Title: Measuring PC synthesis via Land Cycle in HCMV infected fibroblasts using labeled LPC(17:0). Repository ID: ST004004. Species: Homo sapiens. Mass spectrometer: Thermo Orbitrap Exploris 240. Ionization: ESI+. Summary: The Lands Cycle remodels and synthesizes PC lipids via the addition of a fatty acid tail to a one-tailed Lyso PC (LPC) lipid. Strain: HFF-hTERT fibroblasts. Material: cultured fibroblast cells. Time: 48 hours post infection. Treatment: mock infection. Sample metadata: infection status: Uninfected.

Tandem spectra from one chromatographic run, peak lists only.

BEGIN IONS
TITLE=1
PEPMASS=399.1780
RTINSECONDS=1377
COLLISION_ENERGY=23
51.919 18
63.891 16
65.011 17
377.875 20
399.178 999
END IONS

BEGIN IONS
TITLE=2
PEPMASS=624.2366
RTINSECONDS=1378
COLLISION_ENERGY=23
101.394 821
110.881 762
123.441 710
151.795 770
276.990 932
295.102 999
END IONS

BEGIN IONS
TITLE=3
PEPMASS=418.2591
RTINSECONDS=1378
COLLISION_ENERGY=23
55.133 956
74.781 999
82.451 939
107.751 875
116.076 881
121.122 939
161.751 907
190.747 922
196.684 857
204.601 803
288.277 819
299.407 804
347.461 981
END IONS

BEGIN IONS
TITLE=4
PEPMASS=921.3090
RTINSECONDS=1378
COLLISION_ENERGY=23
191.910 628
225.308 643
325.114 999
345.979 690
374.582 811
END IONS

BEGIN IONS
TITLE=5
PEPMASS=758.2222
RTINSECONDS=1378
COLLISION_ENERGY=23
80.948 40
142.086 44
149.045 70
167.056 65
221.084 143
225.043 95
239.095 171
281.051 397
295.103 45
299.062 999
341.018 160
355.069 363
359.029 309
415.037 479
429.088 549
445.239 45
461.546 48
503.107 495
549.835 44
758.223 97
END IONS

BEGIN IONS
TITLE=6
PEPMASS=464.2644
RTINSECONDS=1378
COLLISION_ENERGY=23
67.090 781
172.867 999
183.231 909
202.919 958
END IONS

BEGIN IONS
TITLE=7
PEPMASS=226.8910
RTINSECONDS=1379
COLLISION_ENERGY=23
71.072 564
180.987 599
210.005 591
217.116 540
226.891 999
END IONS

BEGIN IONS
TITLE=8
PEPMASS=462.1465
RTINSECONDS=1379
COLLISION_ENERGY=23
66.021 852
85.905 999
104.940 853
191.179 916
END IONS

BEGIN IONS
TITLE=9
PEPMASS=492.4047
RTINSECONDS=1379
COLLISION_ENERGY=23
138.053 949
214.973 966
264.087 959
377.897 999
END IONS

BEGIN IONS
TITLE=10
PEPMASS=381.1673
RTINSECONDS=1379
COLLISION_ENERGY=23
87.003 67
95.011 49
102.023 49
106.004 58
196.071 51
209.228 59
291.817 64
381.167 999
END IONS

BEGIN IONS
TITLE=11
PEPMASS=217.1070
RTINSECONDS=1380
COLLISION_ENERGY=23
93.907 169
97.937 150
100.124 145
117.092 147
144.006 164
155.070 296
159.900 182
217.106 999
END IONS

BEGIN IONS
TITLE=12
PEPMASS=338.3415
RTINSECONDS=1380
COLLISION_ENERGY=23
51.638 361
54.416 295
55.244 359
73.932 343
87.869 358
121.429 359
182.552 331
189.424 350
199.288 373
231.615 378
338.342 999
END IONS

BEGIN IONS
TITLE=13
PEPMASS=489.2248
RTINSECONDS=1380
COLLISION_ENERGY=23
99.070 61
110.895 85
137.841 69
307.024 80
376.431 80
418.998 89
489.224 999
END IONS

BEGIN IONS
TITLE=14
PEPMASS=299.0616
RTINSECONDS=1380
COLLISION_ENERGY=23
62.050 935
223.090 978
258.014 999
272.249 965
END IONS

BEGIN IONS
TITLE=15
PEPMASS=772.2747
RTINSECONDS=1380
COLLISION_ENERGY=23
221.085 999
458.317 862
665.270 867
669.318 883
677.068 862
723.238 824
END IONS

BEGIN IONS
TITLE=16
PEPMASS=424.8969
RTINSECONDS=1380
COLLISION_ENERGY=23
84.884 687
95.007 643
158.028 627
159.140 604
202.065 999
356.850 706
END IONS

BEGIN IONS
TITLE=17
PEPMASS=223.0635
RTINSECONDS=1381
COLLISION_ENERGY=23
146.978 131
223.064 999
END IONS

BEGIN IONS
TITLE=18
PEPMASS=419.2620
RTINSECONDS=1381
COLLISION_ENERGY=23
72.937 889
79.058 881
98.922 811
132.866 822
170.918 877
210.211 830
356.856 999
END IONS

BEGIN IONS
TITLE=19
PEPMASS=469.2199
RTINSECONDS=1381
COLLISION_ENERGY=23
59.965 293
93.968 272
101.912 271
126.953 240
159.099 267
181.211 264
319.029 261
416.291 267
469.220 999
END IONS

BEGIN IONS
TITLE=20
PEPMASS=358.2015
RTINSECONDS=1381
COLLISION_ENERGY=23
99.931 999
272.179 865
317.688 876
332.373 987
337.233 985
END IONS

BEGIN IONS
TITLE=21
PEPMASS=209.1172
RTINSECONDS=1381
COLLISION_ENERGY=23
135.080 862
209.117 999
END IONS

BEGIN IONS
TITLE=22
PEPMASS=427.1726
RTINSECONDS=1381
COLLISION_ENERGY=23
106.063 143
200.111 131
338.374 134
427.172 999
END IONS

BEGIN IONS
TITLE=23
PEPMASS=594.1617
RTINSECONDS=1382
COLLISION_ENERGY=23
120.012 788
266.758 873
289.255 835
304.349 771
350.304 871
444.936 834
545.043 999
END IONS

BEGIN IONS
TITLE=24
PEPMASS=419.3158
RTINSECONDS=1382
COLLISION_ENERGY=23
54.618 749
62.230 754
76.838 655
87.003 797
102.348 653
125.656 742
147.467 672
350.893 999
END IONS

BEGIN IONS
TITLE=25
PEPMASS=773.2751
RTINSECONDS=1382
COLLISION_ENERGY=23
88.978 896
128.838 823
144.854 789
152.836 826
367.326 999
END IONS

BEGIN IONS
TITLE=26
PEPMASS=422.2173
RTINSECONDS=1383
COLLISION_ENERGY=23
82.099 932
129.164 876
152.837 999
183.979 907
324.050 985
END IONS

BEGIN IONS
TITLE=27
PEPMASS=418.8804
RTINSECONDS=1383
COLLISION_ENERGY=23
67.044 959
76.106 919
108.997 990
109.006 934
129.047 999
242.187 859
END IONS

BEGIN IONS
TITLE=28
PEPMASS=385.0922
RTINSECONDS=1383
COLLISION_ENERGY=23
58.986 97
276.738 92
285.929 88
376.831 94
385.092 999
END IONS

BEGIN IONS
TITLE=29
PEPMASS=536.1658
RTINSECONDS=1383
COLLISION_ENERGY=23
141.901 385
175.211 509
281.052 539
298.672 469
299.061 999
339.084 439
415.037 831
460.983 387
END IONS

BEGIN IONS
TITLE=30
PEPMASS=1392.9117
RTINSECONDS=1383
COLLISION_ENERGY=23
360.345 926
494.414 944
574.348 930
658.623 996
713.542 999
END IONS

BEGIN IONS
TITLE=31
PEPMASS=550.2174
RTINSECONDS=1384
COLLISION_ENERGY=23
82.923 825
116.971 939
168.160 961
211.188 808
268.214 877
273.095 999
326.955 871
430.885 859
END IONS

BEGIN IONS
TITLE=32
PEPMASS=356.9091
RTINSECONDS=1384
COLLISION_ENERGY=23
61.903 661
73.047 999
91.058 726
287.007 741
289.051 740
END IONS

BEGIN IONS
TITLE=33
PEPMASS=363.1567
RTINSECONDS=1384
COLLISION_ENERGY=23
57.082 173
81.103 178
197.150 164
233.055 493
294.878 281
363.156 999
END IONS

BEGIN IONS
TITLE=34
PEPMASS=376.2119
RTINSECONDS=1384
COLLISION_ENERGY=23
51.800 884
57.605 873
57.662 933
65.029 999
74.552 886
96.260 854
101.769 952
125.427 919
127.544 844
129.617 938
140.466 803
156.457 885
159.526 892
281.556 913
372.863 885
END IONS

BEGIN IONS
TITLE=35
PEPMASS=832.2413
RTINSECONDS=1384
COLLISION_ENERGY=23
221.085 181
239.095 190
281.051 113
299.062 328
355.070 999
359.029 141
415.037 112
429.090 148
END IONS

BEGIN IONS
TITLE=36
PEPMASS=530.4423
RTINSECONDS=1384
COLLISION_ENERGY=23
95.643 865
128.229 783
182.692 999
249.555 930
462.789 949
524.807 727
END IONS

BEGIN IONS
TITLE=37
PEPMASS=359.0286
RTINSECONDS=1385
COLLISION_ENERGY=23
50.538 840
51.635 841
54.737 821
73.512 861
75.065 890
101.325 834
127.304 864
151.670 774
185.245 999
200.108 793
352.076 890
END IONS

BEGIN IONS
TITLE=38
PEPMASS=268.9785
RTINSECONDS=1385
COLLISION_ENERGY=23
58.429 986
59.810 880
68.265 949
78.253 840
78.756 842
96.510 948
97.370 999
115.496 900
124.485 839
150.253 793
173.494 736
END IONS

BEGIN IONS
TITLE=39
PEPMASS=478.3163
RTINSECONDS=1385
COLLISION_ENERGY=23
117.956 920
124.958 900
126.087 932
132.832 858
153.046 818
313.067 999
358.142 858
373.867 909
END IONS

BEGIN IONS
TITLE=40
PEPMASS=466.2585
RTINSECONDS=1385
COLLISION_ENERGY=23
51.698 828
57.797 778
83.214 824
97.647 832
100.348 901
114.812 999
119.059 973
120.043 824
202.267 864
207.376 967
230.658 881
398.568 796
422.551 871
END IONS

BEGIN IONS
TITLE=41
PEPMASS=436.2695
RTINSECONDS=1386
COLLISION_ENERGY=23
61.175 955
63.150 799
96.960 783
108.321 999
169.804 935
279.502 921
310.881 885
END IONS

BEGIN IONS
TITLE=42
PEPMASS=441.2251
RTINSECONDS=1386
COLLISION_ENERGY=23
114.136 42
142.962 39
144.895 42
259.766 47
316.705 43
401.368 44
441.224 999
END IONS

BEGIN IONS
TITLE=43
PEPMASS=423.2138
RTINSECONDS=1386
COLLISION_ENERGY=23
55.904 90
64.915 69
137.012 78
319.394 78
346.884 92
423.214 999
END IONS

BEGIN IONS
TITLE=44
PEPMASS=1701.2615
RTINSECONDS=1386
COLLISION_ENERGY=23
168.491 928
170.870 899
187.146 999
470.576 980
515.378 879
698.973 961
1201.765 966
END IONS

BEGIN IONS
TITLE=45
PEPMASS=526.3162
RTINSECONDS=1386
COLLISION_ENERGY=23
60.905 820
89.017 818
148.902 817
165.035 814
243.736 736
340.023 811
499.995 999
END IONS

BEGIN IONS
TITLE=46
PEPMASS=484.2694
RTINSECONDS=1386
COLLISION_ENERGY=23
58.930 506
154.820 592
157.940 512
236.186 519
401.479 530
422.684 571
457.249 488
484.275 999
END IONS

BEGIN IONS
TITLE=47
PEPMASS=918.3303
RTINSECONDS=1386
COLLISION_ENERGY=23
261.821 999
325.114 854
386.394 728
559.972 795
800.102 928
819.749 835
END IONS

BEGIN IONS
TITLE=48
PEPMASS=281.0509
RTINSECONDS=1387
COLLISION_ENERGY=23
53.995 899
92.869 945
94.014 999
103.925 958
281.052 975
END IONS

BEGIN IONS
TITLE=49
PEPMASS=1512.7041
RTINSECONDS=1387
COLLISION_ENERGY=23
196.383 767
261.547 968
275.358 999
374.676 808
587.937 848
814.684 791
1257.248 812
END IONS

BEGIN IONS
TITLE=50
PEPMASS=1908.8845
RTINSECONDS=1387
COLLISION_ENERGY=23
159.734 951
341.651 793
377.963 881
382.045 783
527.813 926
639.676 971
663.779 999
704.228 940
720.731 942
1139.654 994
END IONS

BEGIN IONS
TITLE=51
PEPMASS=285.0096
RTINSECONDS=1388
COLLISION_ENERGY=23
51.076 933
67.040 956
133.886 829
134.952 836
139.830 929
142.069 844
238.047 999
END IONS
